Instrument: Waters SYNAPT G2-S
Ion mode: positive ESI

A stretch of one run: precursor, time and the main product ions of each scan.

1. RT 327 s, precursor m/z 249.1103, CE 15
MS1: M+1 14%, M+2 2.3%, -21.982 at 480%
Dominant [25-100%]:
132.905, 149.908, 150.915, 190.931
Intermediate [5-25%]:
104.061, 124.967, 126.950, 127.059, 130.912, 133.914, 150.907, 151.911, 159.030, 167.918, 173.096, 176.065, 178.029, 178.908, 186.937, 195.091, 201.887, 221.983

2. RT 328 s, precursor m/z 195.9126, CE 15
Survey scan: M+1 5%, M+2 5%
Dominant [25-100%]:
120.955, 123.081, 127.055, 129.075, 132.944, 142.075, 150.045, 153.070, 153.910, 167.073, 172.891, 182.068

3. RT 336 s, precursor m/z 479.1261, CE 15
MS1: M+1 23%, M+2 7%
Dominant [25-100%]:
150.987, 153.020, 153.024, 180.041, 180.100, 183.995, 184.995, 200.113, 214.128, 240.872, 257.323, 259.105, 269.048, 278.135, 287.085, 301.064, 303.128, 304.099, 330.145, 337.152, 349.980, 410.929

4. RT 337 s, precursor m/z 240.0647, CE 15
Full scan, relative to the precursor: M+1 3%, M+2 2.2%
Dominant [25-100%]:
115.057, 143.070, 167.084, 168.139, 181.076, 213.069, 215.086
Intermediate [5-25%]:
114.947, 114.959, 115.052, 142.933, 144.075, 147.121, 148.916, 158.886, 170.058, 181.081, 182.153, 193.103, 200.062, 214.077, 228.076

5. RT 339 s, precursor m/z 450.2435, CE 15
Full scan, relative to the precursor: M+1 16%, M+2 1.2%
Dominant [25-100%]:
450.242
Intermediate [5-25%]:
205.051, 275.161
Minor [0-5%]:
128.062, 155.982, 172.008, 193.050, 196.203, 199.024, 217.034, 233.043, 240.150, 257.861, 277.175, 286.290, 312.952, 322.893, 337.666, 403.970, 415.959, 428.371, 432.099

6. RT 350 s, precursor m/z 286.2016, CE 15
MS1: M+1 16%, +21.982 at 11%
Dominant [25-100%]:
125.005, 144.103, 227.130, 241.105, 286.198
Intermediate [5-25%]:
116.147, 129.080, 134.021, 137.059, 138.823, 138.924, 158.202, 180.085, 195.098, 196.783, 205.108, 219.133, 224.811, 236.740, 256.093, 265.955, 267.122

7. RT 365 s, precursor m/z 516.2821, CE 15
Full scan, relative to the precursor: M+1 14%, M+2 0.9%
Dominant [25-100%]:
321.008, 322.145, 343.189, 516.283
Intermediate [5-25%]:
135.080, 149.100, 160.117, 165.091, 262.122, 283.067, 295.122, 302.128, 303.090, 311.141, 316.123, 341.138, 374.175, 384.125, 391.097, 456.216, 457.176, 473.154

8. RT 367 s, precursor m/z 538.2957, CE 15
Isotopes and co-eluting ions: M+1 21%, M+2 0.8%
Dominant [25-100%]:
538.294
Intermediate [5-25%]:
523.638
Minor [0-5%]:
100.078, 153.022, 164.015, 167.110, 177.128, 180.128, 181.014, 188.092, 200.945, 234.071, 237.100, 239.064, 257.124, 263.064, 292.954, 363.151, 365.219, 397.023, 424.995, 494.157

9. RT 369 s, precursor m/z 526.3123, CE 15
Dominant [25-100%]:
180.101, 185.011, 222.013, 351.160, 353.172, 449.726, 482.352, 494.269, 503.605, 526.310
Intermediate [5-25%]:
152.071, 162.052, 185.092, 212.065, 230.119, 257.087, 258.109, 271.207, 275.173, 350.169, 351.171, 352.216

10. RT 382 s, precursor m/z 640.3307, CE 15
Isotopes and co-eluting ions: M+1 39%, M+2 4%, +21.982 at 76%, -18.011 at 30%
Dominant [25-100%]:
116.068, 145.103, 159.119, 180.102, 186.094, 190.086, 229.122, 231.173, 235.058, 284.125, 308.251, 341.147, 345.178, 353.242, 371.257, 374.176, 389.125, 448.177, 484.154, 513.608, 523.750, 564.161

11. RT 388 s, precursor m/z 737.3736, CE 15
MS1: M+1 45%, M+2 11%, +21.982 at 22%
Dominant [25-100%]:
180.102, 305.186
Intermediate [5-25%]:
120.082, 124.077, 138.092, 166.087, 168.102, 181.105, 245.165, 306.189
Minor [0-5%]:
108.082

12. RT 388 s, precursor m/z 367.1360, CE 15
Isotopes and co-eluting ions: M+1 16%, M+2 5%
Dominant [25-100%]:
100.114, 111.046, 120.081, 121.088, 129.072, 131.053, 150.089, 168.101, 170.075, 172.895, 173.131, 178.097, 180.100, 180.107, 181.012, 195.078, 202.068, 228.016, 307.242, 309.253, 310.138, 367.138

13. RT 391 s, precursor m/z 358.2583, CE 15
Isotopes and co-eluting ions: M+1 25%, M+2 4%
Dominant [25-100%]:
105.071, 112.078, 120.006, 129.068, 132.940, 144.103, 145.066, 165.071, 167.034, 167.084, 172.923, 185.134, 187.114, 201.055, 201.166, 208.054, 224.154, 267.105, 270.083, 299.125, 315.197, 342.172

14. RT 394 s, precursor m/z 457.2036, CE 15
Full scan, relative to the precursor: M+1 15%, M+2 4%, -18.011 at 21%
Dominant [25-100%]:
157.103, 169.104, 227.180, 281.168, 287.889
Intermediate [5-25%]:
126.935, 143.089, 147.080, 149.096, 159.118, 171.946, 178.078, 183.113, 185.131, 195.119, 205.105, 209.094, 250.867, 263.161, 281.176, 305.187, 442.258

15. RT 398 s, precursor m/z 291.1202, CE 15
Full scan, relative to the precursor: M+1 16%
Dominant [25-100%]:
108.081, 109.066, 112.991, 115.053, 119.082, 125.031, 129.069, 137.061, 140.048, 142.078, 144.055, 158.107, 159.095, 162.073, 171.117, 173.096, 177.088, 195.065, 207.068, 221.160, 231.199, 235.098

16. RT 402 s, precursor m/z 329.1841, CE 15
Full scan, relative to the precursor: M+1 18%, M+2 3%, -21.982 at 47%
Dominant [25-100%]:
109.028, 117.070, 121.079, 131.087, 133.104, 139.054, 153.071, 154.074, 157.101, 157.799, 171.117, 173.096, 182.105, 187.145, 217.164, 223.154, 253.089, 267.117, 271.062, 283.169, 312.134, 314.886

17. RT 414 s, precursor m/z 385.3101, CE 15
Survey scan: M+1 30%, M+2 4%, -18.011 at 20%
Dominant [25-100%]:
121.103, 129.072, 133.092, 161.060, 162.103, 169.042, 175.146, 183.084, 185.136, 195.825, 198.141, 199.151, 207.116, 226.132, 240.185, 253.202, 255.199, 255.213, 342.134, 357.041, 367.298, 369.247

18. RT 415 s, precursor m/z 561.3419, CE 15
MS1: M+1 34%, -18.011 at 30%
Dominant [25-100%]:
123.010, 171.114, 189.128, 249.944, 256.073, 314.990, 315.162, 369.238, 384.152, 384.244, 387.215, 389.229, 403.204, 424.167, 493.475, 511.266, 524.844, 561.334, 561.348
Intermediate [5-25%]:
240.065, 310.016, 385.288

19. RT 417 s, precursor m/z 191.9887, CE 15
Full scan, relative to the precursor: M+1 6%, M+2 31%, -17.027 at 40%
Dominant [25-100%]:
111.001, 111.014, 121.098, 126.045, 129.067, 138.070, 151.054, 178.080, 181.103
Intermediate [5-25%]:
105.069, 113.962, 115.057, 117.032, 117.058, 118.030, 135.071, 147.084, 152.057, 164.914, 166.076, 180.077, 190.083

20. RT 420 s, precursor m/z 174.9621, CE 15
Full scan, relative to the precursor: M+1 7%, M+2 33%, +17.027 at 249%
Dominant [25-100%]:
105.071, 107.081, 115.055, 119.084, 119.088, 130.075, 136.994, 137.044, 143.051, 160.121, 161.043, 170.198

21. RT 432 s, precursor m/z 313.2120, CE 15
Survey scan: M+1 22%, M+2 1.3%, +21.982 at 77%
Dominant [25-100%]:
227.120, 229.135, 257.165, 273.127, 301.161
Intermediate [5-25%]:
120.085, 121.099, 138.092, 142.081, 185.072, 185.107, 187.091, 199.087, 199.126, 201.139, 203.143, 210.127, 226.114, 228.130, 244.159, 268.133, 275.098

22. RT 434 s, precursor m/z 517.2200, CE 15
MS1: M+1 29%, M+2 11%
Dominant [25-100%]:
163.001, 199.022, 259.149, 447.293
Intermediate [5-25%]:
142.936, 142.941, 175.149, 178.006, 187.839, 200.157, 217.030, 217.036, 225.099, 285.257, 318.223, 324.290, 340.250, 343.188, 415.216, 423.794, 501.276, 517.222

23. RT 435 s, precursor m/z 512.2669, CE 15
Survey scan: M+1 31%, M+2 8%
Dominant [25-100%]:
337.235
Intermediate [5-25%]:
172.125, 338.238
Minor [0-5%]:
339.192

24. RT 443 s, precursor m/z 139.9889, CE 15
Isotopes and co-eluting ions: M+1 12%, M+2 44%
Dominant [25-100%]:
100.959, 116.060, 116.973, 123.059
Intermediate [5-25%]:
100.955

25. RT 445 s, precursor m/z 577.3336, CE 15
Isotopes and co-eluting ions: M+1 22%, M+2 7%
Dominant [25-100%]:
458.718, 577.329, 577.341
Intermediate [5-25%]:
152.835, 164.919, 213.165, 221.024, 265.057, 306.798, 310.030, 325.178, 325.226, 365.293, 383.325, 386.271, 403.244, 405.243, 416.281, 416.305, 417.281, 441.116, 462.429

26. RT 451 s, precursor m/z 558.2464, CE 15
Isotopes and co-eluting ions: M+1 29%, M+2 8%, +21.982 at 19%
Dominant [25-100%]:
142.938, 438.299, 439.293, 558.249
Intermediate [5-25%]:
119.018, 152.193, 165.797, 227.940, 281.086, 287.241, 303.267, 316.342, 354.204, 412.826, 412.915, 416.281, 439.309, 448.269, 458.029, 460.282, 522.693, 551.241

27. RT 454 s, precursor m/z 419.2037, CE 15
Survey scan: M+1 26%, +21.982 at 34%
Dominant [25-100%]:
106.073, 117.073, 121.103, 122.059, 149.020, 154.961, 161.132, 162.137, 167.086, 176.151, 203.178, 243.139, 290.789, 314.084, 332.029, 343.275, 353.008, 375.203, 383.220, 401.197, 401.235, 402.196

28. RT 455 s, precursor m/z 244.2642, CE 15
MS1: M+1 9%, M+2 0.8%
Dominant [25-100%]:
114.854, 119.110, 128.064, 141.076, 145.098, 146.084, 154.063, 155.087, 158.945, 161.106, 184.014, 203.033, 210.044, 218.927, 226.069

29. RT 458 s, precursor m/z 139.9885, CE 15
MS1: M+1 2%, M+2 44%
Dominant [25-100%]:
111.658

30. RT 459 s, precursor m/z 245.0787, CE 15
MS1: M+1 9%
Dominant [25-100%]:
107.062, 107.085, 137.042, 159.959, 163.116, 174.135, 187.095, 188.014, 188.999

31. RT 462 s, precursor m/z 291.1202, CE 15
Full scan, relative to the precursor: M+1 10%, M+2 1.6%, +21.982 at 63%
Dominant [25-100%]:
107.990, 120.080, 126.058, 140.119, 145.007, 146.973, 150.030, 162.136, 168.911, 172.021, 181.894, 191.074, 191.119, 192.075, 208.062, 208.834, 208.951, 209.086, 213.100, 249.024, 251.047, 272.817

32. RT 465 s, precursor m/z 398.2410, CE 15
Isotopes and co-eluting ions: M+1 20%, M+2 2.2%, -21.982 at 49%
Dominant [25-100%]:
398.241

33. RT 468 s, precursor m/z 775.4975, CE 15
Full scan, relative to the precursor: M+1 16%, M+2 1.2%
Dominant [25-100%]:
262.706, 284.816, 398.245, 424.261, 435.786, 456.713, 506.186, 506.910, 544.856, 562.675, 564.149, 578.644, 578.676, 650.780, 652.815, 662.175, 751.133

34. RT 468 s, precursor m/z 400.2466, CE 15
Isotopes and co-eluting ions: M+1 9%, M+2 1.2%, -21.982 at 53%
Dominant [25-100%]:
141.043, 186.021, 219.173, 226.115, 400.246
Intermediate [5-25%]:
132.998, 142.158, 155.083, 156.079, 157.061, 187.004, 213.055, 217.197, 237.165, 255.827, 270.248, 270.832, 279.190, 279.273, 316.949, 382.273, 383.208

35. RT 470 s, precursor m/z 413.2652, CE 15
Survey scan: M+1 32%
Dominant [25-100%]:
125.097, 133.099, 143.084, 161.134, 223.118, 231.172, 244.068, 264.147, 279.164, 323.269, 329.387, 373.458, 413.269
Intermediate [5-25%]:
106.074, 180.871, 195.188, 231.143, 270.196, 271.031, 281.134, 390.784, 405.041

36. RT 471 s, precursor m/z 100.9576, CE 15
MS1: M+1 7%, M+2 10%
Dominant [25-100%]:
101.079

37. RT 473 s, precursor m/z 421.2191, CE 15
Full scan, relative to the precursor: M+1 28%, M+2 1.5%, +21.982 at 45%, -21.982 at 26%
Dominant [25-100%]:
109.103, 150.134, 158.080, 269.095, 297.818, 300.781, 303.191, 309.949, 322.879, 344.120, 354.819, 381.075, 383.185, 398.452
Intermediate [5-25%]:
121.101, 181.052, 237.092, 363.034, 373.228

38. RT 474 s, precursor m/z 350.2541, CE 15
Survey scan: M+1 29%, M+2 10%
Dominant [25-100%]:
103.054, 115.094, 116.057, 119.088, 121.067, 150.044, 173.082, 187.124, 207.957, 243.200, 272.132, 281.150, 293.145, 294.170, 332.683, 340.006, 344.705

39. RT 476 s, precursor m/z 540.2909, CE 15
Dominant [25-100%]:
270.825, 540.291
Intermediate [5-25%]:
131.089, 147.079, 149.990, 174.933, 229.159, 258.813, 260.819, 267.086, 281.145, 316.942, 356.709, 365.305, 367.231, 382.932, 406.454, 419.230, 436.224, 482.684, 494.775, 506.817

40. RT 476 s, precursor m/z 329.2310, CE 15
Dominant [25-100%]:
117.068, 122.094, 135.961, 146.989, 159.119, 179.074, 188.085, 209.935, 220.134, 230.058, 233.188, 246.846, 255.150, 285.107, 288.896

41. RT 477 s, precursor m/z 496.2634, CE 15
Dominant [25-100%]:
278.729, 375.202, 496.266
Intermediate [5-25%]:
115.006, 231.826, 293.149, 295.298, 297.359, 353.392, 356.400, 391.836, 392.171, 405.659, 405.723, 414.172, 444.843, 452.245, 462.433, 464.405, 480.245, 487.436, 492.660

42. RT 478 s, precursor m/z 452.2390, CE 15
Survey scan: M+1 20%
Dominant [25-100%]:
157.175, 452.235
Intermediate [5-25%]:
113.976, 152.985, 162.876, 165.022, 173.098, 212.966, 227.125, 301.041, 314.277, 316.855, 321.878, 323.386, 329.231, 362.245, 367.175, 420.466, 430.275, 440.681, 442.006, 450.073

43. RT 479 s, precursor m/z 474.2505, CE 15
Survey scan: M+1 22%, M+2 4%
Dominant [25-100%]:
144.060, 228.262, 261.848, 268.212, 316.246, 352.717, 392.342, 442.818
Intermediate [5-25%]:
105.073, 139.981, 222.865, 234.880, 250.794, 288.119, 306.976, 363.707, 370.940, 377.192, 380.133, 383.191, 401.114, 435.216

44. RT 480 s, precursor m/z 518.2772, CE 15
Dominant [25-100%]:
150.014, 185.905, 199.022, 226.895, 227.116, 227.181, 235.005, 275.971, 292.129, 324.733, 341.070, 344.159, 364.145, 378.199, 379.109, 389.786, 392.251, 411.097, 426.781, 427.875, 438.162, 478.170

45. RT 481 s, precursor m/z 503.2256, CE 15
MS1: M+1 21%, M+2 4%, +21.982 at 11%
Dominant [25-100%]:
157.987, 323.782, 327.187, 327.193
Intermediate [5-25%]:
151.990, 170.849, 179.855, 185.213, 206.757, 217.126, 221.001, 324.190, 326.837, 328.192, 335.784, 346.987, 365.186, 372.782, 392.979, 426.149, 457.894, 501.391

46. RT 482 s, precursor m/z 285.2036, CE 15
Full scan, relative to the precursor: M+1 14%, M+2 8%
Dominant [25-100%]:
285.205
Intermediate [5-25%]:
152.980, 157.121, 166.077, 174.863, 175.152, 177.858, 195.118, 205.252, 214.089, 215.893, 221.776, 240.231, 266.155, 278.076

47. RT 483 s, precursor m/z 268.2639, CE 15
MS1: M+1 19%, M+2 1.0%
Dominant [25-100%]:
121.032, 122.082, 133.013, 133.104, 140.108, 144.094, 144.927, 160.121, 166.929, 196.122, 209.134, 213.116, 215.146, 227.116, 240.110

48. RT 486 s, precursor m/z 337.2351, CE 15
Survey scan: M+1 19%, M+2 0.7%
Dominant [25-100%]:
131.860, 136.933, 154.940, 230.041, 236.025, 259.743, 260.928, 265.791, 266.931, 275.320, 278.262, 281.201, 285.015, 291.128, 300.797, 307.108, 311.185, 313.685, 325.360, 332.384, 333.122, 337.235

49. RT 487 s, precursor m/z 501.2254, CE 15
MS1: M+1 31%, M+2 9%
Dominant [25-100%]:
104.064, 110.104, 204.992, 222.976, 233.847, 236.028, 243.091, 280.219, 298.838, 312.325, 324.806, 343.037, 346.681, 366.793, 376.749, 392.463, 398.778, 417.767, 424.686, 438.192, 467.268, 501.222

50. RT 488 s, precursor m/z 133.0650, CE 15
Dominant [25-100%]:
100.951, 126.961

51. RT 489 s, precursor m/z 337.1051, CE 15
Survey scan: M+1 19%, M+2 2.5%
Dominant [25-100%]:
109.017, 145.875, 148.881, 151.149, 169.103, 212.862, 214.088, 244.268, 251.895, 270.030, 274.194, 285.151, 288.171, 300.309, 302.061, 310.765, 317.233, 321.050, 321.880, 332.147, 332.984, 335.238

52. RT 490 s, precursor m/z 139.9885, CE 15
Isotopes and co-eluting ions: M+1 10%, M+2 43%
Dominant [25-100%]:
123.057

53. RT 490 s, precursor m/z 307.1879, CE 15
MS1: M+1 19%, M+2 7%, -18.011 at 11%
Dominant [25-100%]:
107.053, 117.956, 154.966, 207.878, 209.874, 211.087, 235.181, 247.143, 250.901, 263.114, 277.091, 283.237, 284.241
Intermediate [5-25%]:
119.152, 163.870

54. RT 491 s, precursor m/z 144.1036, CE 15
Dominant [25-100%]:
105.069, 144.102

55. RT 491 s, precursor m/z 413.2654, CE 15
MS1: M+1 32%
Dominant [25-100%]:
121.100, 143.089, 146.102, 147.115, 161.132, 199.148, 218.229, 253.195, 259.208, 283.817, 301.143, 315.169, 323.272, 342.939, 363.165, 373.188, 395.775, 413.264
Intermediate [5-25%]:
159.114, 175.110, 243.176, 244.218

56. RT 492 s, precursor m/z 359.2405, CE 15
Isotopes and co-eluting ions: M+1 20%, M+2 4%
Dominant [25-100%]:
359.240
Minor [0-5%]:
131.874, 145.997, 148.032, 162.913, 203.002, 224.177, 231.257, 264.875, 266.281, 267.126, 270.971, 282.105, 290.197, 297.193, 309.107, 325.357, 330.665, 330.719, 331.091, 336.031, 342.995

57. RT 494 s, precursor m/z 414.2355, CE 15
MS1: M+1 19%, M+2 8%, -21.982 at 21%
Dominant [25-100%]:
396.225, 414.236
Intermediate [5-25%]:
329.167, 396.218, 397.225
Minor [0-5%]:
107.088, 185.019, 205.017, 239.875, 256.191, 275.161, 308.794, 313.202, 329.253, 357.056, 357.806, 383.291, 397.776, 399.242

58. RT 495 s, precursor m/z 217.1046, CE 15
Dominant [25-100%]:
115.055, 121.103, 153.051, 161.085, 162.091, 169.087, 172.112, 189.068, 217.106

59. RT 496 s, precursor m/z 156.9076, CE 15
Dominant [25-100%]:
142.063

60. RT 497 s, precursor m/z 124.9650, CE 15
Dominant [25-100%]:
100.990, 105.848, 110.892, 114.886, 118.110

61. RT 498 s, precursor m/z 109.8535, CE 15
Dominant [25-100%]:
105.614

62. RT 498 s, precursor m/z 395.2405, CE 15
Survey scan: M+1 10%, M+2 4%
Dominant [25-100%]:
141.984, 306.272, 395.236, 395.244
Intermediate [5-25%]:
164.920, 164.973, 196.010, 262.024, 269.155, 276.036, 279.249, 333.812, 367.731

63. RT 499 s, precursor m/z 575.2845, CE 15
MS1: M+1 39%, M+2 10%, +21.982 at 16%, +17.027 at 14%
Dominant [25-100%]:
399.249, 521.763, 575.284
Intermediate [5-25%]:
136.077, 184.888, 227.231, 234.156, 303.979, 315.126, 347.792, 362.766, 365.313, 399.238, 400.256, 444.111, 451.994, 484.234, 495.232, 495.242, 495.338, 516.476, 520.719
